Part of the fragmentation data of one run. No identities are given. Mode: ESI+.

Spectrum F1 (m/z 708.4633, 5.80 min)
708.463	100
705.988	6
706.487	4
365.138	4
697.473	1
133.083	1
89.055	1
705.461	1
166.090	1
188.103	1

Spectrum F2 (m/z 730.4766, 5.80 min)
730.476	100
727.995	6
728.500	5
89.053	3
133.080	2
727.938	2
726.557	2
728.431	2
727.485	2
166.090	1

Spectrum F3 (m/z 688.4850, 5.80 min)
686.449	100
686.951	72
186.123	8
215.145	5
117.087	3
244.164	3
175.130	3
447.295	2
685.463	2
157.101	2

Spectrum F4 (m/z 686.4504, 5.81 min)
686.450	100
186.122	6
215.144	6
683.973	5
117.088	4
684.471	4
447.292	4
244.166	3
133.082	3
177.110	2

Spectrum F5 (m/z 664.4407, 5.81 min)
664.435	100
661.953	5
177.111	3
662.456	3
133.083	3
653.951	2
653.426	2
221.140	1
248.161	1
254.141	1

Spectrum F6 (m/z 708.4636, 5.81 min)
708.463	100
365.134	9
705.984	3
366.143	3
177.114	3
705.461	3
706.478	3
175.133	2
163.077	2
188.099	2

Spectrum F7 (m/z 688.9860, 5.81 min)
686.450	100
686.952	77
687.454	34
215.146	5
447.293	4
244.164	4
186.122	3
175.133	3
117.088	3
302.210	2

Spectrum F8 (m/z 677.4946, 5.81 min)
365.134	100
175.131	69
108.082	43
337.106	40
117.087	40
233.175	38
137.104	38
166.126	25
204.152	24
338.108	20

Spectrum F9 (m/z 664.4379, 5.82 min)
664.437	100
661.959	7
662.457	6
133.083	3
89.056	1
653.453	1
177.109	1
653.945	1
221.138	1
117.088	1

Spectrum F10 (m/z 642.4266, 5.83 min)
642.424	100
133.084	3
117.087	3
639.935	3
175.131	2
640.436	2
177.110	2
221.134	2
108.081	2
631.426	2

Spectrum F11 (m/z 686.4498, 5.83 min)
686.452	100
244.167	13
186.125	12
115.072	10
684.466	9
185.114	9
215.142	9
117.088	9
157.103	7
621.415	7

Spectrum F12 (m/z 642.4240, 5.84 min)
642.424	100
639.945	6
640.448	4
117.087	4
175.130	3
133.084	2
177.112	2
108.081	2
631.432	1
137.103	1

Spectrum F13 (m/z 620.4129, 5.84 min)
620.410	100
540.004	20
558.016	7
477.989	6
475.995	6
393.970	4
413.976	3
177.110	3
351.962	2
618.427	2

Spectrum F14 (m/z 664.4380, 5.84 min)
664.436	100
662.439	14
175.131	6
233.175	4
89.055	3
87.039	3
662.505	3
133.082	3
661.966	3
631.435	3

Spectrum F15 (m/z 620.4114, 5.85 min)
620.410	100
540.005	13
477.988	4
558.013	4
617.932	3
289.942	3
475.990	3
393.970	3
618.440	3
413.973	2

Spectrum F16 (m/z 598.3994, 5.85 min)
598.398	100
177.110	5
89.056	3
595.923	2
587.405	2
595.450	2
587.913	2
265.162	1
133.084	1
596.410	1

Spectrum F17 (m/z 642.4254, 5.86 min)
642.425	100
117.088	9
175.130	7
108.082	6
137.103	5
233.175	5
640.453	4
640.486	3
204.151	2
291.225	2

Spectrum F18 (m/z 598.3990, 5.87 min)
598.397	100
595.919	3
133.084	2
596.421	2
587.403	1
221.135	1
595.493	1
311.312	1
144.075	1
337.107	1

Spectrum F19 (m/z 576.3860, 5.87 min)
576.385	100
133.083	3
177.110	2
574.399	2
89.054	2
573.900	2
565.900	2
337.107	2
299.258	2
265.162	1

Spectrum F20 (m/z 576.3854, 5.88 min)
576.385	100
337.105	3
574.405	3
133.082	2
166.088	2
573.900	2
177.110	1
279.231	1
297.254	1
221.143	1

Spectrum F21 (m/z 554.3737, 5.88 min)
554.372	100
551.631	14
133.081	5
552.635	4
89.055	3
199.124	3
550.630	2
177.115	2
551.490	2
296.231	2

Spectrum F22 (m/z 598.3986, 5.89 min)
598.398	100
595.499	4
596.507	4
89.059	4
595.343	3
595.393	3
596.413	3
315.094	3
595.417	3
595.927	3

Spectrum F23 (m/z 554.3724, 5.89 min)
554.372	100
551.630	16
552.642	4
552.392	3
550.630	2
239.236	2
295.225	2
277.218	2
177.109	2
265.167	2

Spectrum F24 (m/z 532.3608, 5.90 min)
532.358	100
133.083	6
177.108	4
530.287	3
529.275	3
307.962	3
221.137	2
83.085	2
155.098	2
188.102	2

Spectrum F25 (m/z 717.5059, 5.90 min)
186.122	100
389.254	50
244.165	49
117.087	44
273.189	43
215.143	32
447.293	31
157.102	28
679.454	28
621.417	27

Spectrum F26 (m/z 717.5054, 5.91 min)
186.122	100
215.143	78
117.088	50
273.185	47
244.164	45
175.131	37
505.334	36
389.252	35
621.425	32
302.208	30

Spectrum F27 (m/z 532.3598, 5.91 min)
532.359	100
529.276	14
530.287	7
89.055	3
85.097	2
417.261	2
133.080	2
489.813	2
164.105	2
395.228	2

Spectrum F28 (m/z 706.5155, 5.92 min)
175.131	100
117.087	87
204.153	55
702.954	52
233.174	47
137.103	43
703.460	35
166.126	33
365.133	32
108.082	32

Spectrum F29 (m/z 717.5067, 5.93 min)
186.122	100
117.088	56
244.166	50
175.131	47
273.187	46
505.336	44
233.175	42
157.101	39
715.526	38
215.143	36

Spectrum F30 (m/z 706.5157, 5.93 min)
175.131	100
233.174	67
137.103	66
108.082	54
166.125	54
117.086	50
204.154	44
365.136	42
262.195	32
115.073	31

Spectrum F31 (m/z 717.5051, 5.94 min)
186.122	100
215.144	98
273.187	78
244.168	71
302.207	68
447.294	67
117.087	59
563.379	54
175.132	53
505.333	51

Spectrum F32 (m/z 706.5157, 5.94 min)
117.087	100
175.130	80
233.173	73
108.083	68
137.104	58
204.154	53
702.957	49
291.216	49
365.137	47
262.196	33

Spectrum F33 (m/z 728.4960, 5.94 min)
728.496	100
724.965	5
726.518	4
337.102	3
725.997	3
725.480	2
725.530	2
101.093	2
726.984	2
186.119	2

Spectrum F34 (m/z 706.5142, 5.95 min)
175.130	100
117.087	97
108.082	88
137.104	70
233.175	67
365.135	53
166.125	50
291.214	46
204.154	44
703.530	32

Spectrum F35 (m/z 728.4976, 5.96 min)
728.497	100
725.540	4
726.505	3
725.475	3
186.123	2
724.462	2
726.016	2
726.575	2
175.130	2
563.376	1

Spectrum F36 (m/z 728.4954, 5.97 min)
728.496	100
725.498	4
726.560	3
726.508	3
215.149	3
726.031	3
725.532	2
726.982	2
724.961	2
563.377	2

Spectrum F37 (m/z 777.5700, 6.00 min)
777.570	100
775.496	5
775.560	4
773.542	4
774.564	3
776.018	3
773.637	2
209.079	2
184.071	2
177.113	2

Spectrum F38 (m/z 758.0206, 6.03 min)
758.020	100
755.560	16
755.602	16
756.513	11
754.529	5
117.088	4
215.142	4
445.228	3
415.232	3
313.107	3

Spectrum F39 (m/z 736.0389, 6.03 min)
733.543	100
233.173	27
291.218	27
117.089	20
175.132	19
108.081	16
204.152	16
337.104	12
166.126	11
115.072	10

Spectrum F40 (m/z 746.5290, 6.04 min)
215.145	100
273.188	100
244.164	82
302.208	74
186.120	61
175.130	51
447.299	50
360.249	43
233.175	42
505.336	42

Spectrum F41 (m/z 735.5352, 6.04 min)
233.174	100
175.131	79
137.103	55
117.087	49
262.196	48
204.153	41
108.082	39
166.127	29
291.214	24
733.546	23

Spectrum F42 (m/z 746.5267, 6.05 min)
215.144	100
186.121	90
273.187	84
244.166	69
175.132	57
157.101	54
447.295	52
117.089	48
505.337	46
302.208	43

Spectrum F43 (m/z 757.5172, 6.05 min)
757.517	100
755.035	4
755.536	3
755.595	3
754.516	2
302.213	1
186.120	1
337.109	1
387.233	1
157.105	1

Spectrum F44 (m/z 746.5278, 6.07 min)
215.143	100
244.165	89
186.122	84
273.187	83
302.206	47
117.087	44
157.101	44
563.376	41
157.119	35
175.132	32

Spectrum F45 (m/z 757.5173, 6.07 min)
757.516	100
755.549	5
755.036	2
755.499	2
215.145	2
186.124	1
447.295	1
244.162	1
233.188	1
505.338	1

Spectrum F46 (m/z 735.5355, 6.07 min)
175.132	100
233.174	100
117.087	83
137.102	79
108.082	72
204.153	53
115.072	53
157.120	48
166.126	43
99.076	43

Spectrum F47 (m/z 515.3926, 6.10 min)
513.414	100
515.396	72
466.337	33
466.842	14
467.337	12
512.421	12
512.674	12
174.073	11
478.341	10
475.851	9

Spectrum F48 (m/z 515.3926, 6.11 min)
515.389	100
466.339	26
513.409	19
512.400	19
466.841	10
447.304	7
475.861	7
174.077	6
475.333	6
381.801	5

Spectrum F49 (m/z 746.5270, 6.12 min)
743.000	100
186.122	94
215.144	76
302.206	75
743.500	68
244.168	61
233.171	59
743.998	55
447.290	52
429.374	48

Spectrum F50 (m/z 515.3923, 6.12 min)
515.391	100
512.403	29
466.336	14
513.407	13
287.204	9
478.356	6
512.666	6
466.858	6
175.135	5
130.088	5

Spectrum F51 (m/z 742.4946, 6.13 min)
742.495	100
740.574	9
215.143	9
186.121	8
244.165	7
233.172	7
387.241	7
389.254	6
739.572	6
429.374	6

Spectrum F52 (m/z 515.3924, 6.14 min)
515.391	100
512.405	27
513.405	12
489.806	5
173.074	4
403.243	4
319.797	3
513.257	3
460.296	3
75.043	3

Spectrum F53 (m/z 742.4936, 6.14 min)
742.493	100
739.571	28
740.581	18
81.025	16
273.195	16
186.123	15
679.467	14
215.144	13
299.065	12
740.024	12

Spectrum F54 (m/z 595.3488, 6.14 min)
515.392	100
516.394	32
310.312	12
593.599	12
517.403	7
327.335	4
328.345	4
309.328	3
592.447	3
560.503	3

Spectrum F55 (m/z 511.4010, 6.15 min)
511.397	100
509.383	7
508.863	6
255.166	5
489.802	4
495.374	4
329.031	4
149.058	4
256.273	4
162.134	4

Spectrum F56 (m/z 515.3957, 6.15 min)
515.397	100
512.398	12
513.414	11
197.083	6
208.097	5
130.050	5
426.769	4
83.053	4
512.465	4
512.690	4

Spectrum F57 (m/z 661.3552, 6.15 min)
661.362	100
175.131	15
108.083	9
233.176	6
659.455	6
137.102	5
115.072	5
658.496	5
87.037	5
177.116	5

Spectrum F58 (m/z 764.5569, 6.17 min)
233.173	100
291.216	63
117.087	58
137.105	47
761.541	42
195.149	39
175.128	37
166.125	23
99.078	22
157.121	22

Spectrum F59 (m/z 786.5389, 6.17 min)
786.540	100
783.603	15
365.137	12
784.061	11
617.333	5
782.643	5
505.347	3
784.568	3
784.623	3
366.132	3

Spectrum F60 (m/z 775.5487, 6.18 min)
186.123	100
215.145	100
273.187	87
302.207	70
117.087	70
244.165	63
233.173	51
447.293	50
175.131	49
99.076	43

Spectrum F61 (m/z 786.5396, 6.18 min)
786.538	100
365.129	4
783.576	4
782.625	4
784.576	3
784.056	2
302.207	2
175.129	2
738.508	2
273.187	2

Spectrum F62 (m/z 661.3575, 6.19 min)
661.354	100
117.087	10
108.081	9
581.445	7
233.169	7
175.131	6
411.360	6
658.510	5
659.497	5
195.154	5

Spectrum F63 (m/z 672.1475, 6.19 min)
137.105	100
117.086	77
157.119	64
166.122	55
175.133	51
108.081	38
233.174	35
195.145	31
186.123	29
115.071	28

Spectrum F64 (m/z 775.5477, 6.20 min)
244.166	100
186.122	93
273.186	88
215.144	83
175.131	62
117.088	55
157.120	47
302.207	45
115.072	45
447.295	44

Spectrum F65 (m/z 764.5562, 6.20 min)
233.174	100
175.131	84
117.087	61
291.218	56
137.104	50
108.081	47
262.195	40
204.150	35
166.128	28
115.071	28

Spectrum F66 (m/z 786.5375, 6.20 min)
786.539	100
784.589	3
365.132	3
783.599	2
784.065	2
785.021	2
784.646	2
621.424	2
331.208	1
366.139	1

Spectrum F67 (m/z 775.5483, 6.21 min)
215.144	100
273.186	87
244.164	82
186.122	81
117.088	69
302.211	57
175.131	54
447.293	46
563.376	45
505.334	43

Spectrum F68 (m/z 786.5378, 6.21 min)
786.538	100
784.056	3
784.559	3
783.597	3
365.138	2
244.160	2
775.539	1
215.148	1
186.120	1
563.382	1

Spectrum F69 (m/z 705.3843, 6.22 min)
705.381	100
365.137	35
366.138	6
703.482	5
585.429	5
233.174	5
423.358	5
149.131	4
85.095	3
625.494	3

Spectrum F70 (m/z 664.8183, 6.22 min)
661.357	100
117.088	44
662.363	43
175.131	33
108.081	29
291.218	22
115.071	18
233.173	14
166.131	14
99.076	13

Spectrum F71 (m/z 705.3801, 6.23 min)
705.382	100
365.136	33
625.488	5
703.504	4
702.311	3
585.441	3
605.453	3
366.137	3
701.520	2
701.560	2

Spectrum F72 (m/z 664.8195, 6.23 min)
661.361	100
662.356	68
117.086	67
233.174	56
108.083	49
175.131	45
115.072	40
582.465	38
137.104	33
581.463	32

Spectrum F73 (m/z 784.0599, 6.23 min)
781.617	100
365.134	97
784.067	68
389.254	53
186.126	47
273.185	39
563.372	36
621.408	28
604.527	26
781.184	26

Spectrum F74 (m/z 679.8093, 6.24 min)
365.137	100
337.106	67
603.446	43
366.141	25
338.109	15
247.829	15
604.452	13
409.266	12
186.123	11
525.351	9

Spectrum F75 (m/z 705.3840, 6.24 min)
705.383	100
365.136	26
366.135	5
337.105	2
703.513	2
625.494	2
89.051	2
702.514	2
703.477	2
585.444	2

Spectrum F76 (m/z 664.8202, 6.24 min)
175.131	100
117.086	96
108.081	83
661.358	68
233.174	50
662.369	42
166.127	38
137.103	34
157.122	28
115.072	27

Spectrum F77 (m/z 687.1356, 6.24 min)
687.135	100
603.442	41
604.447	35
605.447	8
186.121	8
233.175	7
175.129	6
684.544	6
683.546	6
438.296	6

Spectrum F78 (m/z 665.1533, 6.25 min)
117.087	100
175.131	84
108.081	61
137.103	40
233.175	30
166.125	24
157.119	24
663.511	23
115.072	21
662.359	18

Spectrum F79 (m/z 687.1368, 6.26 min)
687.136	100
603.443	32
604.448	22
605.447	11
233.171	9
117.087	6
389.252	6
685.487	5
685.438	5
683.500	4

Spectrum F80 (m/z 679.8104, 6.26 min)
365.135	100
337.104	34
603.446	24
366.137	17
438.287	10
338.108	10
604.451	8
467.310	7
380.246	7
389.247	6

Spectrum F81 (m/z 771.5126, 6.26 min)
771.518	100
691.497	49
186.123	32
215.145	28
244.166	27
101.092	25
273.186	24
157.102	18
692.497	17
447.291	17

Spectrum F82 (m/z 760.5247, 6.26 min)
175.130	100
117.087	99
87.040	69
233.175	66
108.082	41
99.076	38
262.193	37
137.103	32
291.221	29
204.155	26

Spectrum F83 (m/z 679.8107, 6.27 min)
365.135	100
337.103	47
603.444	31
366.138	27
409.271	16
338.110	13
247.831	10
228.818	10
496.327	9
175.130	9

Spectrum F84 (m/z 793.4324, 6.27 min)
793.436	100
262.197	7
117.086	5
692.503	4
790.033	3
235.034	3
791.595	3
175.116	3
365.132	3
673.487	3

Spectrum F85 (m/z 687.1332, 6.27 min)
687.135	100
603.441	32
604.444	26
117.086	11
685.437	8
137.103	7
247.829	7
233.170	6
244.166	6
605.453	5

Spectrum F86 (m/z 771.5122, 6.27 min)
771.517	100
691.499	47
692.500	38
273.187	23
769.676	21
563.378	21
186.122	20
215.141	18
389.252	18
769.565	18

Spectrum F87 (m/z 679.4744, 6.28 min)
365.136	100
337.104	43
366.139	24
603.444	15
438.290	13
338.106	12
438.795	11
467.312	9
409.267	9
273.189	8

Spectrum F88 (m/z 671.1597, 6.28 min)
166.125	100
117.087	89
137.104	83
108.081	82
215.149	68
175.130	60
233.173	50
99.077	47
389.255	43
505.329	33

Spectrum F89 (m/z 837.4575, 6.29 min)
837.460	100
757.567	7
173.076	6
283.266	6
834.612	5
365.137	5
349.263	4
717.503	4
736.527	4
833.640	4

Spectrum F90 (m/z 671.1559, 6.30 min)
175.131	100
233.174	100
117.086	83
108.082	79
137.103	73
166.124	62
447.297	50
195.145	46
157.123	45
505.337	43

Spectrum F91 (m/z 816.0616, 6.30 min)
816.068	100
735.522	55
736.522	40
814.556	17
813.646	16
814.522	13
337.102	12
813.084	10
652.584	7
813.531	7

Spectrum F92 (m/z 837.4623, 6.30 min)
837.458	100
283.260	9
302.223	9
262.143	6
389.256	6
679.457	5
117.087	5
835.594	5
757.567	5
271.287	4

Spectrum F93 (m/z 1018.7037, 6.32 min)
1018.704	100
1016.728	6
1016.220	6
186.124	5
99.075	4
872.679	3
113.053	3
223.141	3
1011.838	3
272.054	3

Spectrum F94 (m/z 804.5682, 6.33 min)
215.145	100
273.186	76
244.166	76
621.414	58
302.204	56
117.088	52
175.129	49
185.113	47
186.122	44
505.333	34

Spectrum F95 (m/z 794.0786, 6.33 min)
175.131	100
233.175	58
291.218	43
117.087	39
108.081	32
204.151	30
262.197	20
101.090	19
166.126	18
157.118	17

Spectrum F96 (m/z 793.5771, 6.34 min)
262.194	100
117.087	85
175.131	85
137.105	63
291.216	63
233.176	48
108.080	38
166.125	38
157.121	35
101.092	30

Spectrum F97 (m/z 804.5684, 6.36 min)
215.144	100
117.088	75
244.165	75
273.186	72
186.123	60
447.291	57
563.375	50
389.255	49
302.205	48
621.411	44

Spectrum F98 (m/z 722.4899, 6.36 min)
663.455	100
664.458	49
607.394	43
551.330	28
495.267	21
685.436	19
608.394	17
439.203	12
552.336	9
496.273	8

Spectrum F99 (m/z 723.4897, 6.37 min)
663.453	100
607.392	47
664.455	40
551.329	26
495.267	25
685.436	22
608.394	15
665.461	12
439.204	11
552.331	11

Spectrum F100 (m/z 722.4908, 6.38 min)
663.454	100
664.456	49
607.390	40
551.332	27
608.394	20
495.267	18
685.431	13
552.333	12
665.456	9
496.271	7

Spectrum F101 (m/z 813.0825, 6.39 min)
813.078	100
117.086	42
621.412	37
652.591	35
447.299	33
679.463	28
244.165	25
389.248	23
622.420	20
563.369	19

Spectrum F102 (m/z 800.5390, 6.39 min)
800.532	100
215.146	84
117.087	61
244.166	54
186.123	54
273.187	54
621.415	41
563.379	39
505.337	37
99.077	35

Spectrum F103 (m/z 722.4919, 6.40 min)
663.455	100
664.456	51
607.391	32
551.329	19
495.268	15
685.439	14
608.397	12
552.335	8
665.460	7
439.201	7

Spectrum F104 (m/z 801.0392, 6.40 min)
801.038	100
186.122	73
244.164	62
273.185	54
621.421	53
215.145	49
679.457	44
505.332	38
175.131	35
563.381	35

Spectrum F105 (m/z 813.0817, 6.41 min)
634.578	100
652.590	100
447.294	77
157.118	74
563.380	61
679.464	59
99.078	56
389.252	50
505.341	49
233.165	46

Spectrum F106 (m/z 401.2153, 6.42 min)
352.679	100
399.306	46
353.676	33
353.179	23
354.180	19
389.713	15
199.074	12
280.077	11
360.183	11
115.964	10

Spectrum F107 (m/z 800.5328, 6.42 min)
800.537	100
186.123	77
273.189	75
215.144	51
797.608	49
244.164	48
505.333	44
447.294	43
291.215	40
679.459	39

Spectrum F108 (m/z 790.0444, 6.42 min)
117.086	100
108.082	96
175.132	80
233.174	80
137.105	51
262.197	50
166.127	46
99.075	46
204.153	46
157.119	44

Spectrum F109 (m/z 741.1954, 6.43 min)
299.061	100
359.029	38
429.087	26
300.062	25
503.110	23
504.099	22
415.038	21
281.051	21
738.596	18
431.092	17

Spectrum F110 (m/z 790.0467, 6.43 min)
233.173	100
108.082	85
124.084	81
117.087	60
175.131	57
262.194	53
291.220	52
99.075	52
137.102	51
166.125	50

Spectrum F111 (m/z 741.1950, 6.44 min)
299.062	100
503.104	47
429.088	31
359.031	30
504.109	29
415.031	23
300.064	23
355.069	22
738.587	22
739.564	21

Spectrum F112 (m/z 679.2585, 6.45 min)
365.136	100
337.104	40
366.141	18
247.828	12
338.114	10
409.264	8
267.175	7
663.453	7
409.770	7
467.313	6

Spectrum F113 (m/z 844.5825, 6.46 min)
844.579	100
337.107	20
842.659	17
841.677	13
841.632	13
841.559	11
186.124	9
267.119	9
226.224	8
81.024	8

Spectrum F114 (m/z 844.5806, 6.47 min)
844.589	100
365.134	8
841.643	7
842.626	7
842.107	6
841.577	6
337.119	5
101.094	5
349.189	5
123.074	5

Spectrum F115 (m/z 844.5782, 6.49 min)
844.578	100
842.602	10
842.105	7
841.595	5
389.255	3
679.473	3
365.131	2
842.051	2
842.540	2
563.498	2

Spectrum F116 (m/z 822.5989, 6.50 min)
233.176	100
175.131	85
117.086	72
291.219	52
166.125	51
204.151	51
108.081	49
137.105	47
115.073	38
99.075	29

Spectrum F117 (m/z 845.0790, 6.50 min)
845.083	100
843.568	29
842.597	6
842.108	4
365.132	3
307.264	3
499.331	3
621.416	3
841.601	3
843.097	3

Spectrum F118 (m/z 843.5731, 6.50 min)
843.573	100
839.658	16
186.121	12
365.141	12
841.087	12
840.661	11
215.143	7
505.325	7
499.338	7
841.650	7

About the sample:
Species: Homo sapiens
MS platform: maXis
Sample: clinical group: healthy; material: skin
Title: DrugMetabolism
Accession: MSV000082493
